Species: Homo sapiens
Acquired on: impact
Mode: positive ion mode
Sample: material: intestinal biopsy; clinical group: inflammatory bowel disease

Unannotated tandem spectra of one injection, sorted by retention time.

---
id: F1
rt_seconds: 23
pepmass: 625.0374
masses: [331.9556, 393.9724, 413.9789, 415.9726, 455.9882, 475.9947, 477.9901, 540.0071, 541.0098, 558.0173, 622.0303, 623.0336]
heights: [1, 2, 2, 1, 2, 2, 4, 11, 1, 4, 100, 17]

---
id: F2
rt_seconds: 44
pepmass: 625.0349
masses: [331.9540, 393.9716, 413.9778, 415.9734, 455.9889, 475.9961, 477.9908, 540.0066, 541.0101, 558.0186, 622.0302, 623.0325]
heights: [1, 2, 2, 1, 2, 3, 4, 11, 1, 4, 100, 18]

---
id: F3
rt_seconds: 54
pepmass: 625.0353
masses: [331.9534, 393.9715, 413.9777, 415.9742, 455.9873, 475.9950, 477.9901, 540.0070, 541.0096, 558.0178, 622.0308, 623.0335]
heights: [1, 2, 1, 1, 2, 2, 4, 11, 1, 4, 100, 17]

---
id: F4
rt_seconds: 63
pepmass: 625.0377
masses: [331.9548, 393.9713, 413.9780, 415.9737, 455.9890, 475.9955, 477.9894, 540.0070, 541.0110, 558.0179, 622.0302, 623.0340]
heights: [1, 3, 2, 1, 2, 3, 4, 11, 1, 4, 100, 17]

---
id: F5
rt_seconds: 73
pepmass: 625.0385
masses: [331.9538, 393.9716, 413.9780, 415.9734, 455.9875, 475.9937, 477.9902, 540.0067, 541.0089, 558.0173, 622.0300, 623.0331]
heights: [1, 2, 1, 1, 2, 3, 4, 11, 1, 4, 100, 17]

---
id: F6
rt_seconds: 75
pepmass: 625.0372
masses: [331.9531, 351.9616, 393.9703, 413.9783, 415.9725, 455.9877, 475.9942, 477.9901, 540.0064, 541.0106, 558.0180, 622.0301, 623.0327]
heights: [1, 1, 3, 2, 2, 2, 3, 4, 11, 1, 4, 100, 18]

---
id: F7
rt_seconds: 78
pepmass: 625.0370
masses: [331.9554, 393.9712, 413.9770, 415.9734, 455.9884, 475.9938, 477.9897, 540.0073, 541.0081, 558.0180, 622.0297, 623.0323]
heights: [1, 2, 1, 1, 2, 2, 4, 10, 2, 4, 100, 18]

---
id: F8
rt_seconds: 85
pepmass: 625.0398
masses: [331.9538, 393.9709, 413.9781, 415.9748, 455.9878, 475.9946, 477.9904, 540.0068, 541.0100, 558.0186, 622.0304, 623.0334]
heights: [1, 2, 2, 2, 2, 3, 5, 11, 2, 4, 100, 18]

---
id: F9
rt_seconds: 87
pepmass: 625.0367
masses: [331.9540, 393.9709, 413.9771, 415.9732, 455.9896, 475.9939, 477.9899, 540.0070, 541.0104, 558.0181, 622.0302, 623.0330]
heights: [1, 2, 2, 1, 2, 2, 4, 11, 1, 4, 100, 17]

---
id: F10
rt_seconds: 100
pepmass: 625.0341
masses: [331.9547, 393.9710, 413.9785, 415.9726, 455.9879, 475.9953, 477.9906, 540.0071, 541.0105, 558.0174, 622.0306, 623.0331]
heights: [1, 2, 1, 1, 2, 3, 4, 11, 1, 4, 100, 17]

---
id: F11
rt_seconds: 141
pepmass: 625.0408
masses: [331.9550, 393.9720, 413.9775, 415.9732, 455.9894, 475.9939, 477.9915, 540.0070, 541.0087, 558.0182, 622.0305, 623.0330]
heights: [1, 2, 1, 1, 2, 3, 5, 12, 1, 4, 100, 17]

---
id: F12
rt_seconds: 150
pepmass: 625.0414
masses: [331.9547, 393.9722, 413.9759, 415.9734, 455.9887, 475.9957, 477.9901, 540.0070, 541.0093, 558.0175, 622.0300, 623.0328]
heights: [1, 2, 1, 1, 2, 3, 4, 12, 2, 4, 100, 18]

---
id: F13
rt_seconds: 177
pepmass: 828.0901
masses: [84.0818, 106.0514, 129.1024, 183.1490, 187.0733, 209.0937, 213.0885, 216.1385, 217.0830, 226.1198, 240.1337, 243.1302, 244.1302, 258.1056, 313.1839, 344.1299, 355.1632, 415.1678, 619.3079, 748.3492, 773.9071, 828.0929]
heights: [14, 7, 100, 11, 7, 11, 14, 9, 9, 15, 13, 7, 19, 7, 7, 10, 7, 9, 9, 7, 7, 11]

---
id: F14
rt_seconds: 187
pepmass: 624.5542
masses: [331.9536, 351.9603, 393.9708, 413.9790, 415.9750, 455.9885, 475.9945, 477.9899, 540.0069, 541.0095, 558.0176, 622.0304, 623.0333]
heights: [1, 1, 3, 2, 2, 3, 3, 5, 11, 2, 4, 100, 17]

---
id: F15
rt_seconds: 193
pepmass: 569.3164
masses: [84.0800, 110.0700, 120.0823, 129.1018, 136.0758, 569.3146]
heights: [3, 5, 3, 11, 7, 100]

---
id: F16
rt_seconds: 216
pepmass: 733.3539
masses: [84.0470, 84.0814, 86.0965, 101.0727, 110.0715, 120.0826, 129.1031, 130.1048, 136.0753, 143.1195, 159.0882, 171.1143, 173.1299, 186.1289, 187.1436, 201.1242, 226.1211, 226.1564, 227.1089, 240.1350, 268.1693, 340.1994]
heights: [6, 30, 18, 8, 21, 26, 100, 10, 34, 6, 8, 8, 12, 7, 7, 20, 7, 11, 7, 13, 9, 10]

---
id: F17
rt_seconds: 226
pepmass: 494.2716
masses: [84.0815, 129.1026, 133.0854, 491.2704, 491.7663, 494.2718]
heights: [8, 16, 6, 6, 6, 100]

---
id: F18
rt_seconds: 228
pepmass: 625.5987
masses: [84.0816, 110.0713, 120.0817, 129.1024, 136.0757, 331.9548, 351.9592, 353.9578, 393.9719, 413.9777, 415.9720, 455.9891, 475.9945, 477.9894, 478.9919, 540.0086, 541.0106, 558.0176, 559.0215, 622.0303, 623.0331, 624.0364]
heights: [1, 2, 1, 4, 2, 2, 2, 1, 4, 3, 3, 4, 5, 8, 2, 15, 5, 6, 2, 100, 50, 10]

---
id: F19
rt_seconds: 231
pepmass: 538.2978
masses: [84.0818, 129.1018, 130.0492, 159.0928, 535.2899, 535.7913, 536.2991, 536.7911, 538.2984]
heights: [5, 11, 3, 3, 8, 4, 3, 4, 100]

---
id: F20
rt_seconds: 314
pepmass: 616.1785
masses: [129.1046, 133.0861, 143.1186, 331.9542, 393.9724, 413.9821, 415.9682, 455.9894, 457.9870, 475.9960, 477.9884, 498.1543, 540.0071, 555.1716, 557.1658, 558.0139, 558.1674, 559.1714, 614.1812, 616.1791]
heights: [1, 1, 1, 1, 2, 1, 1, 2, 1, 3, 2, 1, 5, 3, 30, 2, 11, 2, 6, 100]

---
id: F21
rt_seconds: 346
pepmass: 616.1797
masses: [245.9367, 331.9586, 351.9577, 352.9449, 373.9587, 393.9689, 413.9730, 455.9945, 475.9947, 477.9927, 540.0099, 555.1695, 557.1655, 558.0198, 558.1653, 559.1672, 614.1850, 616.1807]
heights: [5, 4, 9, 5, 6, 11, 10, 8, 8, 17, 32, 4, 37, 18, 12, 4, 9, 100]

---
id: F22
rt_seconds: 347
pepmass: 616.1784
masses: [125.9924, 133.0851, 245.9406, 290.9285, 311.9481, 329.9587, 331.9521, 393.9697, 395.9724, 413.9769, 415.9725, 455.9809, 476.0003, 477.9869, 540.0051, 557.1640, 558.0193, 558.1655, 616.1779]
heights: [4, 6, 5, 4, 4, 4, 7, 13, 4, 10, 5, 7, 12, 11, 53, 33, 18, 21, 100]

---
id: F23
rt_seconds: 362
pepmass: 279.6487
masses: [86.0974, 104.1085, 112.9909, 118.9200, 124.9996, 131.0032, 135.9246, 136.9312, 139.0324, 154.9402, 162.9473, 166.0630, 172.9546, 180.9578, 184.0751, 192.9583, 198.9705, 210.9684, 216.9807, 240.0990]
heights: [12, 37, 29, 19, 27, 31, 8, 27, 10, 26, 47, 11, 11, 31, 100, 10, 19, 19, 13, 12]

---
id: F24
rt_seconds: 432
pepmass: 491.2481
masses: [150.9470, 154.9413, 155.0132, 168.9577, 186.9691, 204.9798, 206.9733, 210.9693, 224.9855, 242.9968, 322.3475, 323.3528, 340.3598, 341.3694, 359.2448, 420.3253, 435.2295, 453.2309, 473.2324, 476.3567, 477.2338, 478.2404]
heights: [17, 5, 4, 20, 22, 6, 6, 4, 12, 10, 100, 14, 23, 3, 3, 10, 4, 3, 4, 7, 11, 4]

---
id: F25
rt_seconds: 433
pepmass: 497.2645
masses: [98.9852, 104.1081, 155.0109, 156.9651, 184.0735, 212.9908, 229.0049, 231.0033, 249.0110, 322.3482, 323.3499, 324.3544, 340.3593, 341.3624, 420.3246, 421.3295, 465.2368, 466.2396, 476.3498, 494.3614, 495.3657, 497.2633]
heights: [3, 4, 8, 7, 15, 3, 2, 2, 2, 100, 32, 3, 22, 10, 6, 4, 8, 4, 4, 14, 4, 21]

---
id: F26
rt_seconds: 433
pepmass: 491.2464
masses: [98.9838, 150.9485, 154.9430, 155.0104, 168.9579, 184.0720, 186.9697, 204.9774, 224.9821, 242.9973, 322.2751, 322.3486, 323.3516, 340.3604, 341.2337, 341.3628, 420.3277, 421.3313, 473.2426, 476.3514, 477.2284, 491.2470]
heights: [2, 4, 1, 5, 5, 2, 4, 1, 2, 3, 1, 100, 15, 17, 1, 3, 5, 1, 1, 5, 2, 2]

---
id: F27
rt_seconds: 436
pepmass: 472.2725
masses: [85.1004, 112.9994, 123.1167, 134.9818, 150.9453, 169.0268, 176.9935, 186.9650, 187.0365, 209.0208, 285.2783, 312.3087, 329.3254, 339.2937, 341.3065, 342.3096, 369.3585, 381.2984, 382.3034, 457.2767, 469.4499]
heights: [4, 19, 3, 33, 3, 37, 4, 4, 5, 10, 3, 4, 3, 4, 100, 20, 9, 11, 3, 3, 6]

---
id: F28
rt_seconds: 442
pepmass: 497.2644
masses: [104.1068, 113.0017, 124.9363, 156.9638, 169.0288, 184.0741, 212.9899, 229.0068, 231.0056, 313.2727, 322.3502, 323.3545, 329.2449, 367.3178, 465.2337, 466.2417, 495.2453, 497.2636]
heights: [14, 7, 5, 37, 9, 80, 5, 6, 6, 9, 14, 6, 5, 17, 42, 12, 6, 100]

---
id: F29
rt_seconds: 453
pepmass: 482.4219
masses: [85.0297, 95.0848, 107.0845, 112.9983, 123.1160, 124.9374, 144.1048, 145.1061, 156.9660, 169.0259, 196.9951, 367.3230, 368.3292, 423.3445, 449.2437, 451.2560, 482.4219]
heights: [41, 3, 4, 9, 3, 3, 8, 4, 11, 7, 4, 9, 5, 5, 20, 11, 100]

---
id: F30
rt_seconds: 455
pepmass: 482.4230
masses: [85.0299, 112.9991, 144.1029, 149.0425, 156.9643, 169.0239, 196.9960, 223.0623, 225.0433, 281.0477, 285.0197, 299.0620, 300.0661, 353.2717, 367.3253, 369.2148, 423.3434, 449.2422, 450.2414, 451.2553, 452.2643, 482.4224]
heights: [30, 13, 10, 5, 26, 12, 9, 16, 19, 8, 5, 17, 5, 5, 11, 12, 8, 37, 5, 16, 6, 100]

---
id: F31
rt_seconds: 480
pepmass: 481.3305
masses: [112.9988, 123.1166, 156.9621, 169.0242, 367.3167, 369.3389, 370.3417, 449.2416, 450.2468, 451.2648, 461.4309, 479.2433]
heights: [40, 6, 20, 67, 6, 100, 20, 24, 9, 9, 12, 6]

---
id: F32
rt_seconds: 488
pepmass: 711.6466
masses: [365.3042, 366.3061, 367.3199, 368.3218, 369.3307]
heights: [48, 39, 100, 20, 2]

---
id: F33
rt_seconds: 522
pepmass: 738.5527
masses: [184.0743, 185.0786, 484.3250, 738.5530]
heights: [10, 1, 1, 100]

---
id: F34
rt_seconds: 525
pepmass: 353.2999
masses: [124.9999, 184.0738, 185.0781, 264.2687, 284.2973, 285.3004]
heights: [12, 100, 4, 3, 9, 3]

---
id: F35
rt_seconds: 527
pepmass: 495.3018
masses: [104.1068, 113.0006, 169.0278, 184.0731, 495.3004]
heights: [4, 12, 7, 30, 100]

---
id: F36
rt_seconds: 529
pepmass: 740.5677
masses: [184.0737, 486.3397, 578.5161, 738.5549, 740.5678]
heights: [6, 1, 1, 3, 100]

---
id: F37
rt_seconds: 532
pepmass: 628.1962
masses: [73.0486, 149.0434, 207.0332, 223.0632, 224.0654, 225.0446, 267.0012, 281.0516, 285.0092, 286.0106, 299.0631, 300.0618, 301.0594, 341.0191, 355.0722, 356.0720, 357.0693, 359.0284, 371.1023, 429.0857, 625.0356, 626.3559]
heights: [11, 12, 7, 64, 12, 32, 14, 28, 42, 18, 50, 13, 9, 7, 100, 42, 21, 30, 29, 7, 8, 7]

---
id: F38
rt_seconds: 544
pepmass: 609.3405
masses: [607.3306, 609.3429]
heights: [4, 100]

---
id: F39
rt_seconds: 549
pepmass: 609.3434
masses: [607.3161, 609.3409]
heights: [3, 100]

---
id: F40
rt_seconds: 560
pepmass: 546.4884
masses: [545.3599, 546.4888]
heights: [4, 100]

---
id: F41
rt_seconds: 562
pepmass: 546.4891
masses: [545.3572, 546.4863, 546.6035]
heights: [7, 100, 7]

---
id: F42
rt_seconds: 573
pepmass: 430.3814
masses: [109.0999, 136.0874, 137.0955, 163.1140, 164.0828, 165.0913, 166.0952, 177.0920, 191.1100, 205.1232, 206.1255, 219.1439, 233.1540, 430.3789]
heights: [3, 6, 6, 10, 23, 100, 10, 8, 9, 10, 4, 6, 4, 20]

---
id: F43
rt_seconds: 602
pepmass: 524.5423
masses: [256.2664, 257.2651, 264.2677, 265.2770, 268.3016, 269.3040, 286.3068, 506.5290, 507.5351, 522.5982, 524.5367]
heights: [33, 7, 4, 4, 100, 27, 4, 17, 7, 62, 4]

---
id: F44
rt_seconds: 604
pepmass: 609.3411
masses: [608.4249, 609.3417, 609.4244]
heights: [52, 100, 16]

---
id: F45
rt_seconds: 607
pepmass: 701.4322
masses: [645.3699, 646.3764, 647.3765, 698.3729]
heights: [100, 42, 13, 5]

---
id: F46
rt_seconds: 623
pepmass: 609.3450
masses: [250.2539, 252.2706, 264.2677, 265.2739, 269.2642, 278.2887, 607.3799, 609.3416]
heights: [8, 5, 15, 3, 3, 5, 3, 100]

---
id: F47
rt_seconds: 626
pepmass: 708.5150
masses: [439.2063, 440.2059, 495.2686, 496.2729, 497.2744, 551.3312, 552.3329, 553.3361, 607.3928, 608.3968, 609.3976, 643.5226, 663.4556, 664.4586, 665.4653, 706.8934, 708.5200]
heights: [11, 3, 73, 29, 4, 87, 33, 7, 100, 46, 9, 2, 97, 43, 10, 2, 2]

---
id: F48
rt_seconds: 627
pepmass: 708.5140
masses: [439.2084, 495.2687, 496.2704, 497.2765, 551.3306, 552.3370, 553.3380, 607.3914, 608.3964, 609.4017, 643.5275, 644.5259, 663.4548, 664.4601, 665.4641, 705.3640, 706.3734, 708.5159]
heights: [12, 76, 19, 4, 97, 29, 6, 100, 43, 4, 9, 4, 81, 33, 9, 4, 5, 4]

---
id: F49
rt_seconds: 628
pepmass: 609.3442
masses: [236.2364, 250.2524, 254.2467, 264.2709, 265.2765, 590.5921, 609.3411]
heights: [12, 13, 3, 7, 3, 3, 100]

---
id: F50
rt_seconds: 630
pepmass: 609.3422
masses: [236.2404, 250.2556, 264.2684, 607.3300, 609.3417]
heights: [4, 7, 3, 3, 100]

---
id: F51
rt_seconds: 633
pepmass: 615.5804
masses: [613.3394, 615.5833]
heights: [5, 100]

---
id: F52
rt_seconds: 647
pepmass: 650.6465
masses: [95.0858, 240.2676, 264.2663, 265.2679, 266.2845, 267.2844, 284.2957, 285.2993, 302.3111, 331.3452, 366.3787, 367.3837, 614.6274, 615.6333, 632.6351, 633.6398, 634.6442, 650.6436]
heights: [4, 3, 17, 4, 22, 4, 58, 10, 14, 3, 8, 5, 6, 4, 100, 51, 6, 5]

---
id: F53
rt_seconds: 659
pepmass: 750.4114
masses: [693.3542, 694.3628, 709.3835, 710.3881, 711.3843, 712.3839, 713.3862]
heights: [2, 1, 100, 47, 50, 16, 3]

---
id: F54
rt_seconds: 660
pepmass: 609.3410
masses: [609.2490, 609.3413]
heights: [3, 100]

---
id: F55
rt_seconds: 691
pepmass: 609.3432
masses: [226.9565, 607.3224, 609.3427]
heights: [4, 3, 100]

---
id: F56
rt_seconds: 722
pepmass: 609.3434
masses: [609.3413]
heights: [100]

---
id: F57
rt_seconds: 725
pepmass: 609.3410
masses: [282.2785, 538.7879, 539.3369, 605.8382, 609.3407]
heights: [4, 5, 6, 5, 100]

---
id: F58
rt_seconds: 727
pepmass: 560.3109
masses: [531.3232, 537.6230, 556.9639, 557.3091, 557.6422, 560.3116]
heights: [5, 3, 5, 4, 6, 100]

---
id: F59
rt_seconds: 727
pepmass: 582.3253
masses: [133.0865, 144.0782, 156.9623, 166.0901, 516.2946, 537.2864, 537.6270, 549.3203, 579.6683, 580.3036, 580.6540, 582.3255]
heights: [3, 7, 4, 4, 3, 3, 3, 3, 4, 5, 6, 100]

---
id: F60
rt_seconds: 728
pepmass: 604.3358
masses: [144.0760, 158.0713, 166.0893, 202.1091, 537.3361, 538.2963, 538.7960, 539.3491, 552.3070, 557.6418, 561.9710, 581.3167, 581.6493, 581.9845, 582.3189, 600.9880, 601.3372, 601.6659, 602.8167, 604.3371]
heights: [5, 3, 3, 2, 5, 6, 3, 2, 3, 4, 3, 10, 9, 11, 3, 5, 7, 7, 6, 100]
